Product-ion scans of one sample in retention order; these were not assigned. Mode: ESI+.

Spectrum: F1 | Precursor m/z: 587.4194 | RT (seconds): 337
89.0592=47
133.0859=61
199.1696=1000
200.1729=155
569.3904=159
570.3903=37
587.4210=120

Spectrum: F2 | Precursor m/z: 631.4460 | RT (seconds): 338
89.0600=52
133.0849=61
199.1694=1000
200.1726=127
613.4164=142
614.4221=41
631.4456=163

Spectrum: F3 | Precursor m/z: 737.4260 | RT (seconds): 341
124.0790=93
133.0856=196
145.0999=119
171.1193=85
194.0772=116
236.1498=127
408.1802=90
571.3633=98
577.8331=96
675.2906=93
734.3626=189
735.3386=98
735.4845=1000
737.4331=958

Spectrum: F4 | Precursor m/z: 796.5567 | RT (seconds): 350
135.0829=19
171.1427=58
205.0579=18
211.1507=32
325.8556=26
329.2070=22
555.3004=24
590.3151=27
641.4723=20
737.3766=28
738.3721=24
793.5256=32
794.4932=24
796.5472=1000

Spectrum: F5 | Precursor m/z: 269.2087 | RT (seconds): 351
95.0823=97
98.9821=62
151.1467=296
190.0758=43
211.1711=52
223.2181=89
251.1957=46
269.2112=1000

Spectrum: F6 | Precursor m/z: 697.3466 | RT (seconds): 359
101.0581=102
133.0845=94
173.1353=96
174.1384=74
455.2714=149
517.2783=113
575.3227=135
577.3014=157
635.3499=124
636.3387=78
637.3239=188
638.3176=79
695.3607=960
697.3418=1000

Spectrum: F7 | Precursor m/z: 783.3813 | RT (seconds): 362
171.1369=191
481.2883=170
484.2838=101
602.3456=103
603.3300=99
662.3810=103
663.3436=246
721.3759=248
722.3745=129
723.3550=259
779.3798=226
780.3859=214
781.3973=934
783.3815=1000

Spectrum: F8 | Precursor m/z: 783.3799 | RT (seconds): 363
173.1346=118
423.2525=121
483.2713=219
541.3200=130
543.3027=124
601.3318=129
603.3209=112
663.3436=189
721.3837=242
722.3915=96
723.3692=281
780.5085=160
781.3956=860
783.3763=1000

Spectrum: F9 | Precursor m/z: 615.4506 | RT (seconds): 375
89.0594=44
133.0857=66
177.1130=33
227.2010=1000
228.2042=150
597.4208=192
598.4247=67
615.4503=211

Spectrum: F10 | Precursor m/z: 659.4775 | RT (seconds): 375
89.0592=52
133.0857=75
227.2008=1000
228.2045=176
641.4469=106
642.4495=38
659.4759=176

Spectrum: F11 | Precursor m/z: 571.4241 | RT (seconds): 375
89.0592=50
133.0853=46
227.2009=1000
228.2046=172
553.3942=140
554.3985=51
571.4246=97

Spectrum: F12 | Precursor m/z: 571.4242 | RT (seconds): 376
89.0593=39
133.0857=43
227.2010=1000
228.2042=151
553.3953=141
554.3970=48
571.4244=96

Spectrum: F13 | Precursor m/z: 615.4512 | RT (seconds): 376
89.0592=61
133.0856=49
227.2011=1000
228.2049=161
597.4205=110
598.4246=44
615.4509=123

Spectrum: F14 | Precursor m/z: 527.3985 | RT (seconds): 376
89.0589=32
133.0863=33
227.2010=1000
228.2043=150
509.3684=152
510.3714=39
527.3987=45

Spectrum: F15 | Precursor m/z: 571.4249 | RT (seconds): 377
89.0596=40
133.0854=48
227.2012=1000
228.2043=169
553.3953=143
554.3986=44
571.4243=101

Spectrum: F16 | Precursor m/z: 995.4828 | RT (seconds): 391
159.1151=98
255.2117=140
291.1937=77
635.3577=75
695.3740=143
755.3895=94
756.4033=77
756.4484=75
815.4026=133
875.4359=89
935.4691=180
936.4504=93
991.5256=82
995.4880=1000

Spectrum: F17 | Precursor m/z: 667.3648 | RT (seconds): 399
89.0581=43
227.1989=57
325.2740=134
427.2856=73
487.3028=112
547.3262=116
548.3256=77
605.3625=55
607.3458=242
608.3477=80
664.3833=54
664.4687=139
665.3884=209
667.3663=1000

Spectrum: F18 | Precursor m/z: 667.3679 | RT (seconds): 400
89.0578=59
285.2580=54
325.2762=63
427.2859=63
487.3070=93
547.3247=139
548.3326=88
605.3654=115
607.3503=181
608.3480=119
664.3764=50
664.4691=73
665.3834=212
667.3680=1000

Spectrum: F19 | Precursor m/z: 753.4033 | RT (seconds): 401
133.0844=68
325.2766=74
513.3284=121
573.3456=93
633.3620=180
691.3926=81
693.3885=156
694.3880=103
695.3947=63
749.4683=196
750.4673=228
751.4230=334
751.4807=131
753.4089=1000

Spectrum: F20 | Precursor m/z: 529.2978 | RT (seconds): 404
89.0589=38
133.0886=48
166.0940=40
177.1143=65
227.2014=46
255.2323=247
256.2342=59
457.2735=124
458.2808=35
471.3073=33
509.3983=58
522.8478=43
525.8552=55
529.2984=1000

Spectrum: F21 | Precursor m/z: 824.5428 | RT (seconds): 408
255.2322=21
256.2335=18
595.3276=30
820.5944=23
824.5433=1000

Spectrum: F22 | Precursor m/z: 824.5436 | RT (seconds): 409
255.2310=28
256.2343=22
595.3290=31
820.5842=19
821.5952=13
824.5436=1000

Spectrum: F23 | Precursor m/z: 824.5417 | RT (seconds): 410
255.2318=22
256.2341=15
595.3334=19
820.5953=17
824.5430=1000

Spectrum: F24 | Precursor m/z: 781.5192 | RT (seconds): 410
779.5137=1000
781.5204=101

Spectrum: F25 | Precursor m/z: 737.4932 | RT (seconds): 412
735.4868=1000
737.4930=103

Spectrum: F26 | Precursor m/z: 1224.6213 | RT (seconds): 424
121.1053=93
260.1784=73
541.4135=75
560.6680=80
745.3517=80
983.5481=95
1048.5897=73
1078.1245=73
1103.5704=101
1137.8257=78
1163.5498=101
1220.6871=80
1221.6594=86
1224.6259=1000

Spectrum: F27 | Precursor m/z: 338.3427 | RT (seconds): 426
81.0693=155
84.0795=94
97.0998=81
126.0680=159
142.1224=81
151.0753=87
193.2066=136
291.2068=81
321.3180=311
322.3194=146
323.2916=87
335.2104=94
336.3044=278
338.3438=1000

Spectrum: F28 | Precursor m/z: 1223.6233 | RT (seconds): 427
161.1316=95
209.1365=83
265.1678=80
669.1512=76
743.4479=93
864.5066=115
983.5379=121
984.5476=89
1040.5469=78
1043.5428=211
1103.5939=191
1163.5984=95
1164.5936=181
1223.6198=1000

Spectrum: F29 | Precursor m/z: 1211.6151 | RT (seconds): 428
89.0582=92
911.5222=75
969.5535=72
1031.5435=75
1041.5146=74
1091.5825=221
1092.5811=109
1150.6178=98
1151.5826=239
1151.6393=98
1207.6409=93
1208.6495=92
1209.6309=373
1211.6265=1000

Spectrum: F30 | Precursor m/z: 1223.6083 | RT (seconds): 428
135.8393=65
449.2302=67
714.9252=72
863.5078=117
1043.5453=146
1044.5508=70
1103.5753=162
1104.5886=76
1163.5884=128
1163.6292=150
1164.5966=186
1220.5420=77
1220.6779=137
1223.6163=1000

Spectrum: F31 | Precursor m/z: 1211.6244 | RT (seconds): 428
133.1061=36
211.1455=40
370.2932=40
971.5345=38
1031.5800=39
1091.5820=71
1151.5758=86
1151.6302=71
1152.5867=56
1153.6021=86
1207.6608=52
1208.6370=102
1209.6420=315
1211.6238=1000

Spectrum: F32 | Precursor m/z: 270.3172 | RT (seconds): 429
141.0901=105
215.1630=52
215.8833=89
230.2457=66
270.3175=1000

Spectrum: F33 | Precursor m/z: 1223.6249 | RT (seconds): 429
131.0820=63
145.1055=51
174.1400=57
243.1222=51
983.5364=62
984.5937=51
1044.5591=63
1103.5934=97
1104.5863=72
1105.5807=57
1161.6632=58
1163.5930=105
1164.5846=174
1223.6160=1000

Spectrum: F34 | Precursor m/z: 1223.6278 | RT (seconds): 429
191.1103=65
309.1343=68
743.4650=67
983.5257=90
983.5661=103
984.5432=102
1103.5525=79
1103.6021=82
1104.5837=88
1163.5958=193
1164.6096=78
1167.6509=74
1220.7953=79
1223.6177=1000

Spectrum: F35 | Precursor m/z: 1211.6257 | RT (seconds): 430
183.1180=64
281.2240=54
590.4337=60
909.5342=56
911.5248=88
1031.5531=61
1092.6012=59
1150.6327=69
1151.5912=198
1152.5912=126
1207.6339=79
1209.5468=67
1209.6387=499
1211.6233=1000

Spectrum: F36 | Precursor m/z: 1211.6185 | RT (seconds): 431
175.1527=79
183.1152=78
911.5020=73
1030.5955=76
1031.5535=89
1091.5654=99
1092.5819=79
1151.6125=102
1152.6042=68
1153.5679=73
1153.6211=92
1207.6117=68
1209.6398=427
1211.6199=1000

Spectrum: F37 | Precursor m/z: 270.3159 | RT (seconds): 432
85.1010=128
173.0984=49
188.0741=56
209.1219=43
243.9345=69
251.2280=74
252.2715=46
270.3171=1000

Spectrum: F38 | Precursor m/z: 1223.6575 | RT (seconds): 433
603.3329=392
724.4131=402
863.4863=474
923.5045=515
1044.5571=474
1103.5743=907
1104.5695=433
1163.6068=1000
1164.6158=680
1167.5581=402
1168.5942=392
1219.6952=433
1221.5931=412
1221.6693=433

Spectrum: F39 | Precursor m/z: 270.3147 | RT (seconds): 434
99.1177=45
158.1547=98
166.1015=41
228.2331=359
270.3172=1000

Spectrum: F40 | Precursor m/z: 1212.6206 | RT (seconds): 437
789.5052=155
852.4874=108
971.5148=107
1029.5656=107
1031.5605=127
1032.5485=147
1091.5756=170
1092.5997=138
1149.6042=137
1151.6045=232
1153.6404=130
1209.6384=785
1210.6409=520
1212.6199=1000

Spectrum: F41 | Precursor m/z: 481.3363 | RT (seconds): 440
80.0535=36
85.0472=33
85.0989=43
87.0406=36
89.0573=116
95.0857=47
133.0854=115
177.1130=200
199.1260=43
221.1405=61
239.2459=32
283.1033=41
283.2631=1000
284.2702=222

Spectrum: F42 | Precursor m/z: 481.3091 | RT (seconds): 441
81.0683=22
89.0585=96
97.1053=19
133.0856=88
155.1021=18
166.0864=23
177.1132=89
199.1662=18
283.2630=596
284.2710=120
397.2419=21
481.3076=1000

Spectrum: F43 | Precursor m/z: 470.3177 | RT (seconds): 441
83.0885=63
85.1019=76
111.0841=62
133.1073=62
155.1032=75
177.1122=76
188.1048=129
239.2453=78
283.2612=1000
284.2683=418
307.2277=68
356.9804=66
377.2187=88
470.3206=225

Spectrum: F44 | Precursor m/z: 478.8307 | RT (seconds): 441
81.0685=59
82.0312=32
89.0575=56
124.0820=42
133.0872=134
134.0881=64
177.1168=59
232.1319=35
239.2332=63
283.2632=1000
284.2669=141
417.2902=39
477.3298=41

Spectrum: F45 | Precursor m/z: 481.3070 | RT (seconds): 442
87.0431=14
89.0589=65
133.0871=61
166.0895=16
175.0998=22
177.1118=50
188.1028=12
221.1419=19
239.2382=23
283.2634=369
284.2654=94
479.3033=12
479.3248=11
481.3067=1000

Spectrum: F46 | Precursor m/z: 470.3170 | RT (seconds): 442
89.0580=98
109.0998=66
166.0445=54
188.1045=64
189.1579=54
239.2382=161
241.1535=50
283.2625=1000
284.2686=235
351.2006=100
397.2577=91
423.3666=60
467.2814=57
470.3155=179

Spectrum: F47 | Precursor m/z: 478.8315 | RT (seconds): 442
80.0570=65
89.0578=55
98.9839=81
104.0260=39
133.0868=64
166.0851=53
177.1137=106
191.0705=41
199.1672=59
210.1169=43
239.2324=89
283.2629=1000
284.2664=304
466.5359=41

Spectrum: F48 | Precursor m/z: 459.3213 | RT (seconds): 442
87.0455=70
89.0592=244
133.0849=212
171.1416=31
177.1120=68
221.1390=62
239.2331=41
283.2290=31
283.2641=1000
284.2667=137
310.3145=45
457.2847=40

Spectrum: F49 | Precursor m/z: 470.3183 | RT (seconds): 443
89.0576=92
133.0833=150
144.0774=63
153.0742=63
239.2357=67
278.2276=71
283.2656=1000
284.2700=284
285.2736=79
319.0514=65
333.1934=81
351.2046=86
468.3299=169
470.3183=144

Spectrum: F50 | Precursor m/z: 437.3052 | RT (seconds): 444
85.1044=118
89.0604=309
98.9837=472
131.0662=62
133.0877=347
147.8983=72
177.1121=127
239.2327=153
283.2642=1000
284.2640=123
302.7963=72
377.2629=357
434.7734=84
435.3032=76

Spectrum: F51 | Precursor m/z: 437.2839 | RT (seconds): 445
83.0111=44
89.0575=89
98.9835=283
130.0442=36
133.0846=65
155.0985=50
177.1136=49
178.1268=52
253.7536=48
267.1683=52
283.2659=171
286.0218=39
377.2698=106
437.2841=1000

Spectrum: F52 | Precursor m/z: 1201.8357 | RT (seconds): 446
175.1750=83
424.2366=68
437.7952=72
566.4318=75
571.9227=75
661.4509=68
692.4567=72
721.4774=72
750.4127=66
763.5330=117
933.4636=62
988.5356=75
1026.0255=68
1201.8412=1000

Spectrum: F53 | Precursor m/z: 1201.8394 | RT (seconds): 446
147.1194=83
209.1281=94
541.4020=70
584.5324=94
601.4266=73
622.0264=100
661.4490=79
763.5248=85
1017.5278=77
1141.6217=83
1141.6940=113
1177.1736=100
1182.1671=100
1201.8367=1000

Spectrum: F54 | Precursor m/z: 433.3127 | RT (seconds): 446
98.9831=446
99.9926=64
123.1148=61
133.0825=66
156.9955=119
165.0905=61
227.2019=98
255.2350=1000
256.2394=143
267.1711=133
283.2613=72
355.2971=58
405.3486=61
426.7232=130

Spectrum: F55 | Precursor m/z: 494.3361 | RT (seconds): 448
121.1058=222
133.0876=387
158.0717=116
161.1370=125
177.1092=262
255.2327=337
256.9324=106
283.2627=775
284.2609=200
299.2512=116
309.2808=1000
310.2839=228
353.1491=100
492.3129=106

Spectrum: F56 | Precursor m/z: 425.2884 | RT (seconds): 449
89.0589=34
99.0819=37
121.0922=44
123.1173=49
127.1098=46
175.1279=36
274.8395=41
287.8874=45
311.2194=44
385.3376=60
405.3412=46
408.3768=48
423.4489=38
425.2902=1000

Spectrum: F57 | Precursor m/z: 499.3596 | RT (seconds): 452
87.0427=103
133.0768=48
136.1177=39
141.0561=39
155.1053=51
159.1210=58
184.0736=44
200.1270=44
298.2588=45
381.2827=47
425.3266=41
496.8560=39
497.3471=102
499.3594=1000

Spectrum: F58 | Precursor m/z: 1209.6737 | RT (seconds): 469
87.0430=178
729.5187=106
747.4952=108
794.4108=108
969.5986=147
990.6257=114
1029.5920=125
1053.6907=222
1087.6672=117
1149.6583=183
1150.6512=172
1205.7010=114
1207.6936=347
1209.6805=1000

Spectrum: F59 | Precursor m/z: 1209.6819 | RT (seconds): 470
144.0749=99
187.1456=104
257.2285=87
627.4384=133
770.4919=102
804.5079=94
969.5991=107
1089.6482=131
1149.6600=111
1150.6344=99
1151.6478=114
1181.6384=87
1207.6755=136
1209.6726=1000

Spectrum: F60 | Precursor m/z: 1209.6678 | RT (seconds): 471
157.1038=158
187.1478=130
269.7249=142
966.6343=152
969.5938=217
1029.6018=158
1089.6277=155
1090.6312=173
1149.6217=189
1149.6600=170
1150.0824=142
1150.6083=146
1207.6995=387
1209.6699=1000

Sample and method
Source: Homo sapiens
Instrument: maXis impact HD
Material: stool (fecal swab)
Method: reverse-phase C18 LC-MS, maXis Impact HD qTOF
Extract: 90% ethanol-water
Dataset: American Gut Phase 1 - Metabolomics
Tags: human, stool, fecal, metabolome
Accession: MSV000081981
